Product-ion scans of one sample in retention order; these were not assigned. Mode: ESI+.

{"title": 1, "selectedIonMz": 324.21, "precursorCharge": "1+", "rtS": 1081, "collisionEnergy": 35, "peaks": [[268.13, 100]]}

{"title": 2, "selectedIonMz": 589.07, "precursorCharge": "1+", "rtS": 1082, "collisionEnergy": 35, "peaks": [[276.94, 20], [306.89, 24], [336.77, 10], [366.98, 26], [391.04, 9], [397.00, 20], [409.00, 52], [427.01, 100], [570.24, 5], [571.09, 8]]}

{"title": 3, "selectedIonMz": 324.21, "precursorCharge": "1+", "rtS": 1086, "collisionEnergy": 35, "peaks": [[268.11, 100]]}

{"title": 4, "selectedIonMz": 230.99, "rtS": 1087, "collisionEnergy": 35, "peaks": [[100.86, 14], [121.04, 9], [126.99, 10], [142.10, 16], [144.23, 8], [158.88, 8], [171.08, 18], [172.84, 8], [183.99, 13], [184.94, 76], [186.77, 14], [189.08, 8], [189.89, 36], [198.95, 18], [200.33, 16], [202.97, 12], [212.25, 41], [213.12, 100]]}

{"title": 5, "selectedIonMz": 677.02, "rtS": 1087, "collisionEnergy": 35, "peaks": [[265.04, 12], [288.23, 37], [475.15, 23], [485.00, 100], [496.85, 22], [500.97, 23], [515.14, 28], [578.96, 67], [596.21, 57], [640.73, 22]]}

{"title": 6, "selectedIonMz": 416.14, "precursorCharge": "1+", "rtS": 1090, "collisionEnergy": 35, "peaks": [[151.94, 4], [284.06, 100]]}

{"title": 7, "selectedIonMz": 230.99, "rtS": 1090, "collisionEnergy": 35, "peaks": [[126.94, 7], [131.01, 11], [142.14, 7], [157.00, 8], [158.85, 9], [169.05, 9], [175.03, 10], [177.00, 8], [182.42, 6], [185.05, 16], [186.90, 9], [188.98, 8], [189.90, 21], [199.21, 8], [202.95, 9], [211.94, 25], [213.06, 100], [214.03, 7]]}

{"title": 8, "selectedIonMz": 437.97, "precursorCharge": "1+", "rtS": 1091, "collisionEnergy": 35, "peaks": [[391.99, 9], [394.00, 100]]}

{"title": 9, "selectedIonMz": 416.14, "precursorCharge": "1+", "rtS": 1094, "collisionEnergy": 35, "peaks": [[284.07, 100]]}

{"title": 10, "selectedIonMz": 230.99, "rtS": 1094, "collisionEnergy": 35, "peaks": [[100.98, 7], [106.86, 7], [140.96, 7], [142.79, 18], [144.91, 9], [158.48, 9], [170.81, 7], [175.15, 6], [183.04, 7], [184.98, 53], [186.89, 15], [189.99, 21], [194.87, 6], [203.01, 15], [208.03, 9], [211.98, 39], [213.00, 100], [214.98, 10]]}

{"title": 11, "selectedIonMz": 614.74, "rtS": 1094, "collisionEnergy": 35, "peaks": [[335.05, 7], [397.00, 4], [404.96, 31], [421.67, 11], [423.04, 100], [443.23, 18], [485.13, 9], [532.02, 5], [596.93, 5]]}

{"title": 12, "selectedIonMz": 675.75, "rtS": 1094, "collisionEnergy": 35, "peaks": [[336.97, 32], [407.09, 22], [450.78, 62], [483.77, 88], [496.91, 63], [500.00, 86], [513.07, 35], [513.97, 37], [540.90, 23], [576.91, 32], [586.25, 100], [626.64, 74], [658.17, 46]]}

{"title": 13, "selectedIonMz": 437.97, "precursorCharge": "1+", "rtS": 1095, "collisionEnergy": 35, "peaks": [[391.89, 7], [393.97, 100]]}

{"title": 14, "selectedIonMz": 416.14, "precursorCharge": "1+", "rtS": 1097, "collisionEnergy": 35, "peaks": [[284.03, 100]]}

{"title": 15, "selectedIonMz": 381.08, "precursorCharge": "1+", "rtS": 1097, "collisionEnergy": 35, "peaks": [[201.01, 51], [219.03, 46], [234.21, 6], [243.16, 6], [252.14, 17], [290.04, 7], [290.98, 7], [293.00, 6], [302.41, 4], [308.14, 5], [321.11, 16], [335.22, 24], [336.14, 6], [336.96, 14], [345.01, 9], [353.21, 8], [363.02, 100], [363.96, 7]]}

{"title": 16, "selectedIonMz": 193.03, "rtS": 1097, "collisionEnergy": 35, "peaks": [[146.94, 11], [174.85, 100]]}

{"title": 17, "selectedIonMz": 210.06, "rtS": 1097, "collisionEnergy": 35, "peaks": [[174.93, 5], [192.85, 100]]}

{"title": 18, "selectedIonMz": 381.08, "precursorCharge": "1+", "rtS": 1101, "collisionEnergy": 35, "peaks": [[200.91, 38], [218.93, 33], [232.69, 6], [234.88, 9], [251.10, 5], [252.19, 5], [275.04, 21], [291.10, 5], [308.15, 11], [320.84, 18], [335.10, 14], [336.38, 18], [337.01, 8], [339.79, 5], [344.23, 15], [345.15, 15], [362.98, 100], [372.34, 8]]}

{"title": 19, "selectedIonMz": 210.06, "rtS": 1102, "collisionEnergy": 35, "peaks": [[174.83, 6], [192.89, 100]]}

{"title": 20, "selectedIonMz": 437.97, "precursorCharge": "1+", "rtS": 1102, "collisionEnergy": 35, "peaks": [[392.03, 9], [394.00, 100]]}

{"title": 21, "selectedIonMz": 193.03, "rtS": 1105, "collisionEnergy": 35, "peaks": [[146.79, 12], [174.81, 100]]}

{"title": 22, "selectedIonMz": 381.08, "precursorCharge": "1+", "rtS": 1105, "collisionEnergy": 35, "peaks": [[200.93, 60], [218.99, 34], [235.14, 6], [246.93, 10], [255.25, 10], [275.06, 36], [276.84, 19], [291.01, 12], [319.12, 15], [321.00, 11], [334.57, 23], [335.35, 19], [337.00, 13], [344.68, 18], [349.40, 7], [350.97, 8], [360.97, 8], [363.08, 100]]}

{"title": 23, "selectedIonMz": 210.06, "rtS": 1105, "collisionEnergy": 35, "peaks": [[174.85, 7], [192.79, 100]]}

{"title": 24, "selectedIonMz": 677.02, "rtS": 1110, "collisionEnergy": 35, "peaks": [[328.09, 17], [484.84, 30], [580.53, 100], [656.87, 17]]}

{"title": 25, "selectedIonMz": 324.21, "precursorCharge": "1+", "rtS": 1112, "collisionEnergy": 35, "peaks": [[268.11, 100]]}

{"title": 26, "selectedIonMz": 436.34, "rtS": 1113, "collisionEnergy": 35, "peaks": [[390.96, 100], [391.93, 27], [418.59, 9]]}

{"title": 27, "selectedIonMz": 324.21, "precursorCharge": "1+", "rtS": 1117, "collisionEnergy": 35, "peaks": [[268.12, 100]]}

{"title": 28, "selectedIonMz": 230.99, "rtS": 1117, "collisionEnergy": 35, "peaks": [[100.89, 14], [158.81, 14], [167.80, 9], [169.14, 12], [184.97, 38], [186.97, 20], [189.26, 25], [189.94, 30], [195.03, 18], [198.94, 18], [200.91, 10], [202.08, 17], [203.07, 21], [208.00, 8], [212.03, 71], [212.97, 100], [214.13, 9], [222.44, 8]]}

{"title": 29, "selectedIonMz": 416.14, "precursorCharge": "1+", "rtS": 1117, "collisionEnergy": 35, "peaks": [[152.01, 4], [284.06, 100]]}

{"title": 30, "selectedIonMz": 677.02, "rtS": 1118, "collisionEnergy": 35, "peaks": [[485.20, 69], [502.81, 28], [545.14, 49], [657.11, 48], [658.85, 100]]}

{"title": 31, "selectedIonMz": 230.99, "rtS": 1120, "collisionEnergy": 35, "peaks": [[127.00, 4], [128.92, 9], [143.00, 7], [144.99, 9], [170.95, 5], [172.88, 5], [175.15, 8], [183.95, 5], [184.89, 22], [187.10, 8], [188.13, 6], [189.13, 7], [189.81, 40], [195.05, 5], [202.11, 10], [202.97, 18], [212.18, 23], [213.04, 100]]}

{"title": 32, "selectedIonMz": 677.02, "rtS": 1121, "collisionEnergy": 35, "peaks": [[485.03, 100], [502.90, 16], [560.29, 14], [576.83, 50], [631.80, 22]]}

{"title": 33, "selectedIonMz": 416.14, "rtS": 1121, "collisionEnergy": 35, "peaks": [[151.95, 4], [284.03, 100]]}

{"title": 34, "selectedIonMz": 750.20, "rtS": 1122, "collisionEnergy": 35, "peaks": [[482.02, 100], [576.03, 100]]}

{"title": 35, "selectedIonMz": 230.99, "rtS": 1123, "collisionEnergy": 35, "peaks": [[127.00, 14], [130.78, 11], [143.02, 12], [144.93, 18], [158.80, 30], [160.95, 14], [171.14, 9], [184.78, 50], [186.94, 16], [188.78, 9], [189.84, 35], [200.83, 16], [202.09, 12], [203.03, 16], [212.18, 54], [212.96, 100], [214.08, 13], [215.88, 12]]}

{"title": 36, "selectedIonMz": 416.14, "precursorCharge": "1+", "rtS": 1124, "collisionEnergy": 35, "peaks": [[152.01, 6], [284.17, 100]]}

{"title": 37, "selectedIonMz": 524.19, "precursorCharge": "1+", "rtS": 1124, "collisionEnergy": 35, "peaks": [[164.92, 11], [182.01, 100]]}

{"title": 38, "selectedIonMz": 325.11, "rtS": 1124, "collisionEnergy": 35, "peaks": [[96.86, 5], [268.11, 100], [269.16, 28], [288.83, 4]]}

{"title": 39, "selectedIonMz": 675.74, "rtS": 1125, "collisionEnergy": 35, "peaks": [[467.05, 34], [482.54, 100], [657.03, 47]]}

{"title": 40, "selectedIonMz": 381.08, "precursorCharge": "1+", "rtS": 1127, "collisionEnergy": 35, "peaks": [[148.11, 11], [200.85, 68], [218.98, 45], [251.93, 8], [274.97, 14], [290.78, 10], [296.17, 10], [308.72, 8], [318.97, 12], [334.77, 9], [335.44, 8], [336.13, 8], [337.14, 10], [339.89, 8], [344.91, 14], [362.91, 100], [363.55, 14], [372.00, 13]]}

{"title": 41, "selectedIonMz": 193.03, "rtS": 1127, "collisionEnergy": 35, "peaks": [[146.88, 14], [174.91, 100]]}

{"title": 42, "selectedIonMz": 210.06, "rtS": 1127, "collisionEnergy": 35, "peaks": [[174.95, 6], [192.84, 100]]}

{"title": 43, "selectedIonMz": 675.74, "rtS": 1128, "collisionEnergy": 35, "peaks": [[495.02, 19], [500.08, 100], [501.07, 13], [511.91, 27], [541.01, 20], [556.69, 51]]}

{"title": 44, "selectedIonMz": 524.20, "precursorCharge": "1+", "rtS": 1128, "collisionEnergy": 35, "peaks": [[164.94, 6], [182.01, 100]]}

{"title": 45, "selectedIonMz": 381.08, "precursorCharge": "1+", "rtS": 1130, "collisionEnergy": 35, "peaks": [[174.73, 6], [199.27, 8], [200.84, 58], [206.90, 6], [218.90, 58], [233.91, 5], [251.00, 9], [252.22, 11], [254.33, 5], [308.38, 9], [319.23, 20], [335.04, 19], [336.99, 20], [339.74, 8], [345.04, 11], [359.11, 7], [362.20, 14], [362.92, 100]]}

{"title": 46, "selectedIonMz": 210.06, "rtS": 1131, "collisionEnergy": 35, "peaks": [[174.82, 5], [192.86, 100]]}

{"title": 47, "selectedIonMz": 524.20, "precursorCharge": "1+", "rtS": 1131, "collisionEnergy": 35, "peaks": [[164.99, 17], [182.05, 100]]}

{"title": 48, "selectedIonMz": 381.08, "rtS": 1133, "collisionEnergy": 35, "peaks": [[200.89, 28], [219.05, 37], [235.02, 6], [260.91, 4], [265.14, 4], [273.51, 6], [277.13, 11], [320.46, 5], [335.39, 11], [336.88, 18], [345.02, 21], [360.64, 4], [362.82, 100], [363.44, 8]]}

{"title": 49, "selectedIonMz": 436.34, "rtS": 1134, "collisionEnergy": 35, "peaks": [[390.95, 100], [391.98, 23], [419.17, 6]]}

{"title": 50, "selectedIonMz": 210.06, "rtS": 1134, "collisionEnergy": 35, "peaks": [[174.86, 5], [192.76, 100]]}

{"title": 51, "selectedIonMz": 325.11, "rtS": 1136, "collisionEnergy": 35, "peaks": [[268.12, 100], [269.14, 23], [288.82, 4]]}

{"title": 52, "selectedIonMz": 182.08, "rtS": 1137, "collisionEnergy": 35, "peaks": [[135.94, 26], [164.89, 100]]}

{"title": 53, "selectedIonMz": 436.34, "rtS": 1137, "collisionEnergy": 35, "peaks": [[390.96, 100], [391.94, 6]]}

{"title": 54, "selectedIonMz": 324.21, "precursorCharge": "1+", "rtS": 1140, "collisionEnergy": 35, "peaks": [[268.14, 100]]}

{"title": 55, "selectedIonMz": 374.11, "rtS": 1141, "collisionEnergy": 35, "peaks": [[136.02, 5], [164.95, 14], [182.05, 100], [328.96, 6], [358.01, 4]]}

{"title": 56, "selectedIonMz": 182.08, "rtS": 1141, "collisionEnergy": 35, "peaks": [[135.90, 25], [164.90, 100]]}

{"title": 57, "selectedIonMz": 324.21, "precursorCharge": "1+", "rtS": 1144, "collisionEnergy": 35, "peaks": [[268.15, 100]]}

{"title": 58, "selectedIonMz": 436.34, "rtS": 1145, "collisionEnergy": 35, "peaks": [[390.93, 100], [392.11, 8]]}

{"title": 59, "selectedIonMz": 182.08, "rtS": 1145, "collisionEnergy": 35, "peaks": [[135.90, 25], [164.92, 100]]}

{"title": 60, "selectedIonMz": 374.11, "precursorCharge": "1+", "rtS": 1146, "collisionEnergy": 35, "peaks": [[136.04, 6], [164.98, 12], [181.94, 100], [287.09, 5], [314.30, 6], [328.12, 5], [328.80, 8], [329.94, 5], [356.21, 7]]}

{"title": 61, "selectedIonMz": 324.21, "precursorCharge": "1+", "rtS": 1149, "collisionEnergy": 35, "peaks": [[268.12, 100]]}

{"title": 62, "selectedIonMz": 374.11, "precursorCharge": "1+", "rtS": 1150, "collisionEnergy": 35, "peaks": [[164.99, 8], [181.96, 100]]}

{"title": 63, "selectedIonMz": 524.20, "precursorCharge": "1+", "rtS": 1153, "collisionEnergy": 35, "peaks": [[164.95, 13], [182.02, 100], [344.02, 6]]}

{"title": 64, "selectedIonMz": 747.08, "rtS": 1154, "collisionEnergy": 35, "peaks": [[554.90, 40], [584.75, 100], [709.93, 38], [711.45, 93]]}

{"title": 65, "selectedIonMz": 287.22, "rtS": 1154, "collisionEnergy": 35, "peaks": [[124.95, 9], [144.93, 14], [149.05, 8], [177.22, 9], [186.79, 8], [198.99, 8], [205.99, 35], [213.07, 10], [223.05, 7], [224.96, 22], [226.05, 11], [240.96, 11], [241.99, 15], [245.62, 27], [255.30, 11], [268.87, 100], [269.92, 30], [278.12, 7]]}

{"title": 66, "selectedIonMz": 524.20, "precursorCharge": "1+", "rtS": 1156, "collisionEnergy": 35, "peaks": [[164.82, 16], [181.96, 100]]}

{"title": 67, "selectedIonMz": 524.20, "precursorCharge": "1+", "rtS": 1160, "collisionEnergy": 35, "peaks": [[164.98, 8], [181.97, 100]]}

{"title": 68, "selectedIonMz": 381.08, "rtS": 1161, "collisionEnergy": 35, "peaks": [[200.99, 50], [217.14, 6], [218.99, 63], [225.13, 9], [229.28, 12], [234.75, 8], [267.15, 9], [275.02, 8], [290.97, 7], [294.60, 10], [308.33, 14], [335.21, 41], [336.10, 23], [336.94, 8], [339.16, 8], [344.96, 16], [353.12, 19], [362.88, 100]]}

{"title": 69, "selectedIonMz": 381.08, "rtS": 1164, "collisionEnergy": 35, "peaks": [[200.48, 14], [201.12, 20], [218.96, 20], [251.18, 6], [252.14, 6], [260.99, 9], [274.56, 6], [275.20, 6], [307.30, 6], [308.21, 6], [311.22, 6], [335.10, 23], [336.06, 6], [337.08, 17], [344.84, 13], [350.99, 12], [362.88, 100], [379.19, 6]]}

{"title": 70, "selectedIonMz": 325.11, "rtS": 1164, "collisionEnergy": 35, "peaks": [[268.11, 100], [269.10, 26]]}

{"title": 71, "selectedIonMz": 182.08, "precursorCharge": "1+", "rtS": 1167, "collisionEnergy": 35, "peaks": [[135.95, 26], [164.92, 100]]}

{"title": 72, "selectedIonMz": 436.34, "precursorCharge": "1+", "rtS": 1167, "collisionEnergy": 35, "peaks": [[390.93, 100]]}

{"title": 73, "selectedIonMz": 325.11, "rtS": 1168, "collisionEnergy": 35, "peaks": [[268.14, 100], [269.13, 33]]}

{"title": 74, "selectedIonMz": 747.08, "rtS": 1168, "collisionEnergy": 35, "peaks": [[508.21, 53], [555.10, 86], [566.19, 79], [645.80, 100], [728.20, 64]]}

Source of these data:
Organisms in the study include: Daucus carota, Capsicum annuum, Malus pumila, Brassica oleracea var. italica
Mass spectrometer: LTQ-FT (Thermo Fisher Scientific)
This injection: tissue: fruit; isolate: KDRI2022_SE62_KP014; organism: Cucurbita maxima
Study: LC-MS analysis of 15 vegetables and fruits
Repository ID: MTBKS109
